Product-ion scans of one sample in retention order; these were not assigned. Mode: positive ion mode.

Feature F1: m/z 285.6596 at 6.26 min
- 104.1071   439
- 112.9927   275
- 139.0270   285
- 146.0621   313
- 158.0404   285
- 163.0153   261
- 181.0168   303
- 184.0751   999
- 185.0691   275
- 192.9548   383
- 194.9858   294
- 210.9773   266
- 214.0176   275
- 222.9452   290
- 231.8975   261
- 237.0813   275
- 246.9042   280
- 250.0885   383
- 254.0349   355
- 258.0409   364
- 269.9201   383
- 278.9467   285

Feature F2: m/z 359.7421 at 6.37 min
- 112.9893   215
- 150.0477   170
- 159.0526   194
- 163.1472   327
- 180.9791   182
- 184.0717   410
- 210.9668   220
- 220.1190   199
- 255.0824   166
- 260.7555   223
- 261.1621   999
- 265.0958   166
- 270.1632   665
- 279.1676   376
- 281.1666   260
- 293.1522   166
- 296.0600   244
- 298.1456   166
- 329.8751   173
- 331.2255   166
- 334.9077   173
- 357.1525   215

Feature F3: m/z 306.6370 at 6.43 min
- 118.0534   317
- 121.0212   349
- 136.0672   687
- 136.9316   999
- 154.9456   677
- 155.0720   307
- 159.0777   333
- 167.0468   312
- 172.9514   510
- 183.9469   416
- 189.0400   312
- 190.9639   494
- 191.1088   380
- 192.9550   333
- 207.9268   323
- 210.9732   541
- 214.0784   333
- 228.9750   510
- 261.1573   312
- 265.1119   349
- 269.8575   370
- 291.1246   343

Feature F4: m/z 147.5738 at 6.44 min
- 88.9536   55
- 91.0550   50
- 101.9621   87
- 105.9541   99
- 107.9766   61
- 109.0609   66
- 109.0858   53
- 110.9772   83
- 114.9793   47
- 116.9295   70
- 117.0672   70
- 120.0751   55
- 122.0932   61
- 123.9650   138
- 127.0613   73
- 129.9848   51
- 132.9926   42
- 133.9612   111
- 134.0976   266
- 134.9320   62
- 135.1051   999
- 139.0127   45

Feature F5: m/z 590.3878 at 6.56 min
- 123.1126   126
- 135.0503   115
- 173.0157   129
- 175.1663   126
- 184.0746   999
- 184.1013   126
- 185.0780   149
- 209.1574   140
- 259.1101   133
- 301.1884   122
- 331.1567   131
- 331.2641   175
- 332.2642   175
- 378.0594   126
- 407.3174   195
- 410.8594   129
- 420.3164   216
- 463.2682   117
- 475.2834   126
- 513.1846   140
- 531.2666   184
- 571.3486   124

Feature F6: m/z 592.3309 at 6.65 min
- 104.1089   225
- 106.0504   254
- 121.0998   139
- 125.0028   135
- 173.0219   453
- 184.0738   597
- 185.0751   168
- 186.0163   267
- 214.0583   130
- 319.2289   192
- 333.2805   944
- 334.2832   179
- 347.2979   137
- 372.2959   133
- 407.3159   999
- 408.3227   248
- 420.3120   323
- 421.3161   137
- 487.2863   418
- 505.2982   261
- 506.3011   438
- 590.3881   144

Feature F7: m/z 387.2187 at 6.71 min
- 95.0888   100
- 129.0699   116
- 188.9172   118
- 193.1504   102
- 218.9899   96
- 258.9176   102
- 270.1490   114
- 270.9150   98
- 271.9675   102
- 287.1059   114
- 292.9251   128
- 300.8738   104
- 306.0811   162
- 312.8309   108
- 312.9048   98
- 320.8901   122
- 324.3263   999
- 325.3324   361
- 334.8680   112
- 344.0973   104
- 370.8882   108
- 385.3003   124

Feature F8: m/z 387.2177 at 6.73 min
- 98.9841   80
- 164.0791   75
- 166.8979   75
- 237.9862   82
- 250.9264   77
- 267.2651   117
- 271.1235   80
- 272.1382   91
- 299.1265   324
- 300.1362   144
- 316.8531   85
- 318.1758   73
- 322.1499   85
- 324.3254   999
- 325.0390   71
- 325.3343   260
- 326.3284   78
- 333.8854   74
- 334.8571   85
- 355.8583   81
- 370.7962   80
- 385.2986   122

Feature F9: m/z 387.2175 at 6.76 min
- 109.0652   180
- 121.9889   163
- 128.0635   157
- 131.0901   209
- 187.0589   192
- 205.0416   163
- 223.0046   209
- 256.9359   166
- 263.1103   160
- 269.8677   149
- 299.1225   289
- 300.8806   198
- 321.9355   183
- 324.3278   999
- 325.3313   283
- 326.3247   149
- 328.9327   166
- 348.8723   155
- 359.2300   189
- 367.8664   249
- 370.8804   246
- 371.1871   169

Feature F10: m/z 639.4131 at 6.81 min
- 137.1329   122
- 160.1039   116
- 184.0760   302
- 208.0020   116
- 217.0917   101
- 257.1532   118
- 258.1531   146
- 270.3096   99
- 277.1748   97
- 330.9068   99
- 365.6867   116
- 370.8847   141
- 373.2187   93
- 373.2456   148
- 373.2763   135
- 375.2167   101
- 375.2437   135
- 542.1428   103
- 554.8108   114
- 556.7861   95
- 569.0627   97
- 639.4102   999

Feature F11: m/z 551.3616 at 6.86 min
- 104.1015   63
- 117.9929   70
- 184.0738   835
- 184.1010   82
- 185.0852   60
- 207.9987   55
- 235.1271   62
- 270.3386   60
- 271.3179   65
- 361.8561   71
- 362.8563   58
- 371.1562   73
- 398.2022   66
- 421.2955   71
- 425.2179   56
- 444.2633   56
- 465.2485   66
- 465.7852   63
- 485.4675   67
- 490.8760   67
- 506.8401   60
- 551.3546   999

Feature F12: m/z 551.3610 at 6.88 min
- 125.0056   91
- 184.0746   301
- 184.1038   130
- 185.0800   73
- 220.1430   76
- 230.9318   91
- 240.9211   93
- 297.0680   76
- 309.1319   101
- 332.3962   71
- 342.3019   81
- 357.1623   83
- 377.1812   81
- 391.2791   76
- 427.7912   100
- 438.8356   81
- 454.5027   74
- 456.5245   110
- 456.8818   101
- 461.2623   95
- 489.3212   110
- 551.3627   999

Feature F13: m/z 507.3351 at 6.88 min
- 156.0776   59
- 184.0741   59
- 186.0804   62
- 237.1580   96
- 258.1113   58
- 283.0736   63
- 287.0857   63
- 292.8775   71
- 322.9077   59
- 383.1159   75
- 392.7094   75
- 392.8554   134
- 393.8540   71
- 396.8297   97
- 405.3311   70
- 410.8676   63
- 420.8140   71
- 444.8511   68
- 444.9015   62
- 468.8316   58
- 497.8146   59
- 507.3282   999

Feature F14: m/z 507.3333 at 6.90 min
- 138.0665   102
- 177.0941   114
- 211.0726   79
- 219.1047   104
- 250.9735   101
- 293.8351   83
- 319.1918   84
- 329.1601   84
- 342.8837   75
- 370.8919   76
- 390.2914   81
- 392.8579   83
- 396.8493   78
- 399.8801   126
- 410.8508   78
- 434.8629   89
- 436.2460   89
- 462.8051   78
- 462.8821   112
- 488.8323   73
- 490.1269   94
- 507.3265   999

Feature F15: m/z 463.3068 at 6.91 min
- 123.1147   82
- 124.0483   84
- 184.0686   120
- 188.9198   66
- 211.0900   79
- 232.9260   103
- 237.1456   80
- 281.1114   74
- 297.9981   87
- 302.8862   88
- 306.1716   71
- 319.1029   77
- 319.1882   71
- 354.9052   103
- 377.1849   96
- 385.2438   79
- 388.8537   67
- 396.8771   72
- 397.1229   67
- 416.9890   74
- 439.9200   71
- 463.3037   999

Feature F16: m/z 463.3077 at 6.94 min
- 95.0829   70
- 124.0859   61
- 142.8733   58
- 163.1116   64
- 211.0927   72
- 224.0636   66
- 256.9101   54
- 277.0715   57
- 294.3134   999
- 295.3190   49
- 295.9435   55
- 312.3237   191
- 327.8720   67
- 334.8894   66
- 350.8811   69
- 360.8106   61
- 392.2900   126
- 397.8923   55
- 406.0440   54
- 443.2176   67
- 448.3271   52
- 461.2988   67

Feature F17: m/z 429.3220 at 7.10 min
- 146.9315   119
- 158.9673   166
- 175.1475   136
- 184.0766   277
- 187.0669   163
- 192.9567   127
- 213.0461   141
- 247.8179   155
- 256.0465   166
- 275.0842   125
- 311.2889   293
- 320.8542   191
- 330.9352   125
- 333.8742   144
- 353.2364   119
- 355.3738   127
- 369.2091   434
- 373.8449   127
- 382.8839   125
- 405.1543   141
- 423.0619   194
- 429.3174   999

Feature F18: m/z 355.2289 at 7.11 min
- 107.0872   550
- 117.0665   999
- 134.0938   891
- 135.1165   751
- 143.0901   519
- 145.0127   488
- 145.0910   558
- 147.0980   472
- 157.1036   596
- 174.1252   488
- 187.1268   472
- 210.1483   503
- 215.1661   751
- 220.1339   496
- 231.0979   472
- 232.8560   472
- 233.1598   503
- 294.8986   627
- 297.0779   488
- 303.1389   480
- 330.9207   945
- 346.8714   503

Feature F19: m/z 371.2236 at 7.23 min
- 95.0868   107
- 118.0620   102
- 121.1001   118
- 133.1014   111
- 152.0755   111
- 155.0869   98
- 164.0763   111
- 164.9544   107
- 169.1083   105
- 177.0870   116
- 179.0352   103
- 179.1018   103
- 185.1323   102
- 208.1220   113
- 209.1339   98
- 239.1693   100
- 241.1091   105
- 245.1146   999
- 288.1720   98
- 288.8819   115
- 324.3284   218
- 326.2415   122

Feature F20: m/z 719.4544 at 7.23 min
- 121.0243   57
- 149.0887   40
- 157.0659   41
- 163.0779   78
- 164.0804   172
- 165.0516   42
- 181.0851   68
- 184.0729   54
- 190.0593   43
- 193.0875   61
- 213.1267   79
- 233.1143   59
- 245.1151   999
- 246.1218   178
- 247.1301   42
- 300.1626   42
- 353.2105   79
- 354.2126   51
- 369.2032   128
- 370.2050   50
- 371.2199   568
- 372.2232   155

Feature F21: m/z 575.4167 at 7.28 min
- 90.9773   99
- 111.1157   105
- 134.9969   89
- 261.1478   97
- 265.1057   81
- 307.1542   87
- 309.1351   91
- 356.2260   119
- 357.9070   141
- 388.8967   99
- 402.2832   111
- 415.8679   105
- 433.8465   85
- 441.9172   103
- 448.7672   87
- 453.1709   77
- 454.8417   83
- 456.8303   95
- 490.9817   97
- 499.1826   111
- 503.7641   87
- 575.4131   999

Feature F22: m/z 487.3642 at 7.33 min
- 119.0872   68
- 147.0594   61
- 158.1029   85
- 280.9478   67
- 300.9530   53
- 308.8797   54
- 326.8712   73
- 353.2222   116
- 356.4214   68
- 367.1959   360
- 368.2022   72
- 368.9014   62
- 371.1601   83
- 382.8217   60
- 386.2052   65
- 401.3139   68
- 403.2798   166
- 404.2816   64
- 442.7963   76
- 445.2832   61
- 485.2000   68
- 487.3615   999

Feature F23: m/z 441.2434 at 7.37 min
- 135.0016   683
- 166.0607   632
- 198.9098   632
- 206.0545   594
- 227.0618   557
- 234.9136   468
- 243.1006   645
- 246.9291   771
- 304.8862   519
- 310.8662   797
- 311.6808   734
- 313.9053   645
- 342.7990   519
- 356.8613   683
- 368.8633   569
- 384.1548   632
- 394.8300   632
- 408.1927   531
- 419.1946   531
- 419.8590   519
- 433.7348   607
- 437.1943   999

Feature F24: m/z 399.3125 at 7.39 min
- 142.0042   71
- 160.0206   72
- 161.1303   93
- 207.0442   98
- 220.9498   76
- 240.9211   69
- 241.8394   66
- 253.0303   110
- 270.9183   71
- 299.1950   122
- 315.8159   95
- 317.2039   84
- 331.9645   82
- 332.2329   84
- 332.8862   84
- 338.3441   69
- 351.1250   119
- 356.8802   69
- 357.8659   84
- 365.4238   90
- 377.0111   79
- 399.3104   999

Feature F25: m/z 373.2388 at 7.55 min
- 91.0514   65
- 117.0727   74
- 131.0878   74
- 136.0721   70
- 142.0279   69
- 157.0637   64
- 173.1281   65
- 176.0787   68
- 178.1605   60
- 185.0555   73
- 188.1084   90
- 197.0058   63
- 216.8892   64
- 245.1153   999
- 245.2714   63
- 246.1185   220
- 255.2321   62
- 265.1945   127
- 293.8796   63
- 296.2589   60
- 332.2524   67
- 336.8923   70

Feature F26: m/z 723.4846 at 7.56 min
- 108.0202   41
- 151.1102   45
- 164.0818   259
- 167.0650   41
- 193.0853   41
- 204.0483   46
- 215.1408   89
- 216.1483   48
- 217.1166   59
- 219.0943   68
- 220.1046   45
- 233.1131   102
- 244.1068   42
- 245.1155   999
- 246.1196   283
- 292.8876   41
- 355.2224   183
- 373.2341   672
- 374.2424   154
- 578.9846   44
- 653.3487   64
- 721.5019   60

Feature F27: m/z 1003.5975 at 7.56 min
- 121.0264   65
- 143.0496   46
- 151.0418   38
- 164.0803   184
- 193.0820   139
- 201.0968   40
- 215.1063   78
- 215.1463   67
- 232.1393   50
- 233.1145   77
- 245.1142   730
- 246.1180   78
- 263.1159   38
- 355.2285   240
- 356.2276   58
- 373.2350   999
- 374.2371   351
- 375.2377   66
- 609.3697   36
- 653.3511   112
- 654.3470   49
- 944.0040   39

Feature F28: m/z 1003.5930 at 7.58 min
- 133.0663   88
- 137.0932   86
- 164.0784   347
- 165.0856   88
- 175.0766   83
- 182.0976   97
- 192.0761   95
- 193.0819   143
- 203.1407   118
- 215.1429   152
- 216.1425   115
- 232.1401   85
- 245.1163   352
- 355.2256   142
- 356.2216   100
- 373.2377   999
- 374.2427   344
- 374.2803   98
- 376.2599   89
- 654.7994   85
- 841.0328   86
- 884.7047   89

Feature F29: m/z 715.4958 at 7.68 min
- 184.0701   73
- 288.9305   62
- 341.1504   71
- 355.2246   999
- 356.2303   269
- 357.2305   131
- 358.2350   59
- 360.2871   59
- 378.3286   123
- 379.2257   104
- 379.3368   112
- 380.2335   132
- 381.2444   66
- 383.2594   193
- 384.2559   112
- 385.2831   84
- 429.1795   91
- 466.8902   73
- 504.8283   64
- 544.8055   59
- 575.7712   71
- 624.2769   60

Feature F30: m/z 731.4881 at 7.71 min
- 184.0696   91
- 193.1088   44
- 221.1213   95
- 229.1145   50
- 243.1408   49
- 245.1123   61
- 246.1322   46
- 262.9262   43
- 273.1479   232
- 310.1472   46
- 313.1793   46
- 355.2252   999
- 356.2275   321
- 357.2236   141
- 367.2367   42
- 398.2340   54
- 399.2582   175
- 400.2482   76
- 401.2688   54
- 452.8110   48
- 514.8216   42
- 592.7803   42

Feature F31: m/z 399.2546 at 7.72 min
- 110.0338   106
- 155.0870   129
- 164.1224   134
- 175.1449   125
- 185.1367   165
- 192.1121   112
- 208.1308   125
- 247.1574   134
- 268.9008   115
- 273.1474   999
- 274.1544   121
- 275.1607   106
- 278.8568   136
- 286.3105   136
- 291.1598   121
- 291.2175   104
- 327.9264   153
- 330.4106   110
- 331.1308   123
- 341.2016   104
- 352.8722   117
- 359.1393   112

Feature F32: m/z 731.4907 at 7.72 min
- 157.0586   30
- 184.0767   47
- 205.1185   26
- 219.1282   27
- 222.9094   34
- 261.1511   34
- 273.1454   104
- 274.1553   46
- 279.9946   35
- 355.2250   999
- 355.3139   33
- 356.2255   248
- 359.2692   40
- 397.2220   35
- 399.2558   110
- 400.2573   42
- 454.9819   24
- 457.8987   24
- 488.7794   24
- 585.7753   32
- 622.8153   26
- 632.7532   28

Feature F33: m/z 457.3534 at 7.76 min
- 160.0457   96
- 168.8549   105
- 192.9568   116
- 194.9424   152
- 240.0907   126
- 242.9175   114
- 263.1005   109
- 267.1609   99
- 274.9193   137
- 295.2105   103
- 314.2227   148
- 314.8757   111
- 329.2359   105
- 331.2322   135
- 334.8532   105
- 343.2227   120
- 344.8285   135
- 362.1667   99
- 420.8218   118
- 435.2571   111
- 455.3386   101
- 457.3499   999

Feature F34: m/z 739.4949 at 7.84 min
- 185.0692   87
- 240.1866   80
- 264.9311   96
- 332.2258   80
- 379.3529   94
- 381.2408   999
- 381.3479   98
- 382.2464   365
- 382.3357   94
- 383.2440   89
- 394.3401   80
- 408.2012   94
- 461.0646   78
- 534.8873   125
- 536.8775   94
- 554.7356   80
- 576.8034   83
- 583.2308   87
- 583.3510   78
- 620.7715   87
- 653.1354   101
- 691.7861   85

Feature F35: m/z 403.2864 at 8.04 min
- 110.0297   140
- 123.0971   171
- 131.0468   137
- 131.0810   140
- 137.1281   171
- 152.0831   143
- 179.0728   202
- 189.1252   190
- 192.1119   168
- 224.9170   171
- 249.1232   159
- 266.0432   146
- 273.1465   865
- 274.1545   221
- 279.1163   156
- 287.2087   152
- 344.2746   143
- 360.2930   196
- 363.2867   255
- 385.2742   999
- 386.2748   358
- 387.2693   193

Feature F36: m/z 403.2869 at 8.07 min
- 114.9559   114
- 131.0877   133
- 132.0899   116
- 139.0785   127
- 143.0828   133
- 144.9313   131
- 145.1014   127
- 179.1419   129
- 181.0917   153
- 192.1145   122
- 200.9216   133
- 273.1458   341
- 275.1569   151
- 283.2637   140
- 289.2577   116
- 314.1803   133
- 363.2909   354
- 364.2911   282
- 385.2728   999
- 386.2729   302
- 387.2794   170
- 403.2857   175

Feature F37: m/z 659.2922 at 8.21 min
- 184.0766   37
- 297.1362   27
- 312.9150   45
- 346.9158   24
- 368.1906   29
- 376.8716   25
- 383.2663   37
- 408.8842   39
- 412.9063   30
- 420.3237   28
- 448.9441   36
- 449.8512   31
- 449.8892   24
- 453.9083   33
- 462.8475   31
- 490.7832   24
- 548.7836   42
- 552.7583   25
- 564.7968   37
- 573.0612   31
- 651.5737   43
- 659.2849   999

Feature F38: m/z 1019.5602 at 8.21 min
- 227.9591   67
- 342.0658   57
- 381.1840   78
- 382.2983   60
- 383.1565   82
- 383.2560   999
- 383.3318   100
- 384.2578   304
- 385.2697   99
- 386.1385   57
- 659.2903   85
- 660.2997   63
- 676.8590   64
- 727.2465   69
- 841.7358   75
- 866.7996   61
- 886.6816   84
- 890.6268   76
- 896.8561   72
- 907.2325   84
- 923.7193   52
- 924.6995   54

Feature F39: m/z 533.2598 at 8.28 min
- 154.9333   114
- 165.1284   161
- 174.9553   137
- 178.0912   112
- 258.9206   99
- 262.9239   150
- 267.1185   132
- 282.9025   137
- 309.1105   121
- 386.1777   99
- 477.3194   125
- 478.2678   99
- 487.2800   146
- 489.1621   112
- 500.2102   101
- 505.2615   114
- 506.2596   116
- 515.2422   354
- 516.2388   231
- 519.3015   101
- 531.3756   208
- 533.2544   999

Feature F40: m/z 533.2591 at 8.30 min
- 184.0744   151
- 226.9456   106
- 262.9164   101
- 312.0680   127
- 319.7936   158
- 337.1924   99
- 347.2653   139
- 350.8906   108
- 382.8382   106
- 383.2004   94
- 394.8623   94
- 399.8848   120
- 402.8752   104
- 411.1743   113
- 461.2659   104
- 490.2688   101
- 515.2461   400
- 516.2426   139
- 517.2595   111
- 518.2195   104
- 531.4091   101
- 533.2547   999

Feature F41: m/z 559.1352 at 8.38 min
- 140.9625   165
- 262.8908   124
- 273.1141   142
- 277.1811   126
- 288.9216   95
- 290.9324   121
- 295.1603   139
- 304.8567   72
- 308.9113   108
- 348.8983   72
- 353.0892   119
- 359.2639   114
- 360.8878   101
- 370.1181   93
- 376.8874   90
- 448.7716   103
- 477.8417   93
- 493.1894   85
- 520.3319   83
- 525.2144   88
- 554.2852   65
- 559.1382   999

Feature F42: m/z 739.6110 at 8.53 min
- 226.9500   163
- 243.9436   51
- 246.9353   45
- 262.9100   44
- 266.9137   44
- 294.9414   50
- 330.9147   50
- 351.1769   46
- 381.2985   999
- 382.2990   166
- 383.2384   52
- 383.3012   61
- 384.3067   45
- 384.8843   45
- 385.0249   45
- 398.9293   54
- 413.2664   52
- 422.9269   51
- 468.8958   58
- 513.8421   46
- 607.8030   47
- 644.0974   45

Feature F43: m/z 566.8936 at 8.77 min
- 90.9791   170
- 158.9636   449
- 210.0328   130
- 217.1263   135
- 226.9516   999
- 227.9494   181
- 244.9532   121
- 256.1227   124
- 280.9142   135
- 303.8807   179
- 361.0273   115
- 370.8646   118
- 381.3004   135
- 424.8606   147
- 451.2619   135
- 461.2816   138
- 494.8387   135
- 509.3358   155
- 520.8398   112
- 521.2214   141
- 531.8663   130
- 565.3216   118

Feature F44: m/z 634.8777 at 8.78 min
- 158.9662   170
- 226.9522   999
- 240.9299   156
- 241.0659   153
- 275.1600   100
- 279.0793   94
- 294.9343   103
- 296.9097   156
- 299.1050   206
- 362.9244   153
- 404.7976   173
- 419.1982   100
- 419.4793   144
- 430.8213   135
- 434.2484   126
- 435.2733   94
- 453.8530   106
- 519.8139   147
- 535.1254   82
- 598.9300   141
- 624.8029   91
- 633.3384   103

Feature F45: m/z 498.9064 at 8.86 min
- 123.0440   189
- 140.9578   213
- 158.9650   999
- 162.9364   125
- 222.9094   152
- 226.9508   672
- 252.8814   159
- 253.1346   152
- 295.1397   186
- 301.1395   165
- 305.2042   135
- 322.8716   118
- 340.8781   128
- 341.2383   111
- 354.8601   175
- 367.2481   135
- 390.8498   162
- 398.8538   132
- 490.8098   149
- 496.3499   125
- 496.8244   132
- 497.1794   142

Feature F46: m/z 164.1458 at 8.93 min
- 92.0491   54
- 120.0837   207
- 121.0891   176
- 128.9658   180
- 133.0752   142
- 134.0984   484
- 134.9691   78
- 135.1035   999
- 136.1067   183
- 146.0739   224
- 146.1051   190
- 147.1028   135
- 148.1161   515
- 149.1216   369
- 150.1208   193
- 164.1426   301

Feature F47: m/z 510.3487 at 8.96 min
- 158.9632   217
- 200.9508   195
- 226.9504   309
- 232.9194   122
- 255.1234   107
- 262.9258   122
- 282.1294   174
- 289.1625   153
- 306.9585   134
- 308.8897   113
- 329.2606   165
- 336.1248   180
- 348.1805   125
- 354.9570   156
- 431.8253   165
- 444.2206   122
- 458.8779   119
- 465.2547   140
- 469.3347   125
- 489.7999   165
- 507.3475   134
- 510.3448   999

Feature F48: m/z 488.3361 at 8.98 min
- 123.0417   103
- 153.0514   157
- 158.9698   134
- 177.0305   119
- 200.9626   181
- 216.9219   480
- 226.9525   129
- 231.0616   101
- 240.9208   266
- 262.9067   101
- 266.9170   114
- 280.1010   157
- 282.1532   108
- 308.9085   126
- 309.9404   108
- 376.8910   111
- 386.2090   101
- 398.8789   114
- 447.1917   119
- 467.8117   121
- 485.3854   132
- 488.3327   999

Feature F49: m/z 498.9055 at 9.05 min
- 90.9774   105
- 122.0989   120
- 140.9603   169
- 158.9653   999
- 160.9662   126
- 189.0897   135
- 200.9417   199
- 225.8939   156
- 226.9524   698
- 230.9228   51
- 252.8659   51
- 264.8663   153
- 288.9232   135
- 313.0494   126
- 322.8720   117
- 329.1568   193
- 390.8464   114
- 470.9371   147
- 477.2898   129
- 495.7655   87
- 496.8428   120

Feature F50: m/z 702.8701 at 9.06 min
- 135.0040   135
- 158.9651   283
- 195.0638   126
- 226.9514   999
- 227.9595   198
- 228.9492   159
- 294.9384   192
- 296.9961   135
- 297.1230   148
- 305.1669   184
- 329.2471   154
- 352.9138   140
- 362.9252   274
- 364.8726   189
- 365.1349   118
- 371.1529   115
- 372.1773   112
- 382.8884   115
- 389.2663   123
- 583.8654   126
- 678.4869   118
- 699.4337   121

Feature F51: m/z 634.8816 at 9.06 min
- 158.9609   193
- 158.9810   117
- 200.9501   129
- 226.9521   999
- 227.9539   101
- 249.1013   107
- 278.2128   101
- 294.9370   151
- 340.9043   127
- 343.8835   64
- 362.9291   68
- 366.8978   83
- 382.3006   77
- 393.2541   113
- 433.3374   72
- 480.8137   87
- 543.3342   91
- 591.0719   115
- 598.3421   81
- 631.4531   103
- 631.4880   105
- 633.1544   222

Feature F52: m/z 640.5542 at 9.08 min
- 129.0903   139
- 158.9625   123
- 195.1748   101
- 226.9539   159
- 243.9423   96
- 285.2945   90
- 297.2032   334
- 298.2068   139
- 299.2053   110
- 312.3278   141
- 349.8210   161
- 370.8690   110
- 374.2879   94
- 415.8582   92
- 434.8464   99
- 469.9267   92
- 475.2959   143
- 498.8319   85
- 500.4957   94
- 518.5028   119
- 553.2082   85
- 640.5477   999

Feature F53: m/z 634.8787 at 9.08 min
- 158.9669   506
- 226.9525   999
- 229.2774   173
- 230.9287   154
- 235.1334   210
- 243.9330   145
- 277.1845   126
- 293.1738   176
- 294.8972   135
- 294.9553   173
- 329.1494   126
- 340.9077   148
- 353.2800   145
- 355.2616   138
- 362.9261   405
- 407.8793   166
- 411.2020   163
- 421.2223   138
- 432.8359   145
- 503.8181   141
- 507.3130   138
- 633.1567   223

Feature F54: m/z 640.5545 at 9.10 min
- 123.9418   156
- 140.9624   187
- 146.9870   180
- 153.1647   140
- 177.1608   212
- 195.1778   165
- 226.9476   156
- 227.9501   168
- 228.9548   152
- 233.1870   149
- 267.2690   230
- 297.2076   529
- 301.2118   149
- 390.8433   177
- 397.2375   146
- 456.8386   177
- 482.8004   146
- 492.3274   205
- 500.4727   140
- 518.4816   237
- 629.8076   174
- 640.5507   999

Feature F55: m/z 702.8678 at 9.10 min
- 135.0014   146
- 158.9653   123
- 200.9526   118
- 225.2538   130
- 226.9495   999
- 276.9324   102
- 282.1096   142
- 293.1768   144
- 294.9354   270
- 329.2573   109
- 347.2976   100
- 362.9233   337
- 375.2159   98
- 398.8933   116
- 427.8935   114
- 430.9164   165
- 455.8565   158
- 456.9917   128
- 501.0205   95
- 558.8388   114
- 578.7827   95
- 637.3868   100

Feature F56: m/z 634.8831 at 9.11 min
- 158.9651   117
- 195.0967   122
- 200.9469   111
- 208.1508   107
- 226.9509   999
- 227.9471   107
- 277.1841   117
- 294.8729   96
- 294.9413   107
- 301.2049   117
- 329.2320   111
- 362.9395   102
- 393.1901   120
- 416.8992   105
- 443.3532   117
- 459.8509   90
- 466.8680   109
- 496.3185   135
- 503.8130   94
- 519.1426   87
- 548.8068   109
- 591.2062   94

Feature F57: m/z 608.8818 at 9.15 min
- 180.0514   96
- 187.9145   114
- 200.9528   999
- 202.9580   101
- 226.9474   150
- 244.9877   104
- 259.1962   114
- 271.1147   119
- 311.9373   98
- 336.9290   111
- 336.9652   114
- 404.9502   109
- 410.8346   93
- 437.2524   111
- 462.3170   106
- 497.3659   119
- 547.2978   135
- 570.7770   142
- 582.8793   184
- 607.1362   98
- 607.2931   109
- 607.3813   96

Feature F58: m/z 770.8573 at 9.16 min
- 133.0845   141
- 147.1150   112
- 158.9749   146
- 184.0728   330
- 185.0771   97
- 226.9510   999
- 227.9545   126
- 228.9550   121
- 294.9385   94
- 310.9294   87
- 362.9307   602
- 403.2899   114
- 413.2665   92
- 430.9134   161
- 480.2329   156
- 498.9103   97
- 499.9079   129
- 520.7904   99
- 644.4814   102
- 734.8286   94
- 766.7990   126
- 767.5808   104

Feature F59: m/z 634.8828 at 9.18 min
- 123.9488   88
- 158.9657   232
- 200.9587   98
- 216.9246   96
- 226.9512   999
- 280.8882   112
- 294.9453   162
- 297.2398   114
- 320.8763   82
- 330.9033   130
- 362.9290   174
- 381.2859   96
- 449.4007   100
- 460.9366   100
- 495.4290   76
- 495.7701   86
- 519.3389   78
- 519.3752   78
- 549.2605   126
- 632.4365   96
- 633.0046   104
- 633.3201   92

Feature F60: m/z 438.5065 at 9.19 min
- 128.9525   69
- 156.9790   45
- 174.9556   117
- 181.0866   49
- 186.2207   108
- 186.8904   42
- 186.9149   49
- 187.2197   53
- 198.0493   49
- 203.0263   50
- 214.2479   41
- 215.2482   53
- 220.8997   48
- 242.2857   51
- 269.0121   56
- 301.2090   31
- 345.1617   42
- 372.1736   44
- 381.1964   33
- 392.4140   41
- 436.2881   35
- 438.5036   999

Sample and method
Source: Acropora yongei
Acquired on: maXis
Preparation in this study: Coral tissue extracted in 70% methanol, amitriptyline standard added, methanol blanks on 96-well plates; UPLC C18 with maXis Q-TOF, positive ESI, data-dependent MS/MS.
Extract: 70% methanol
Material: coral tissue extract
Method: C18 UPLC, positive ESI, maXis Q-TOF
Title: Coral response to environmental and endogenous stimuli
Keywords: coral, bleaching, growth, ontogeny
Repository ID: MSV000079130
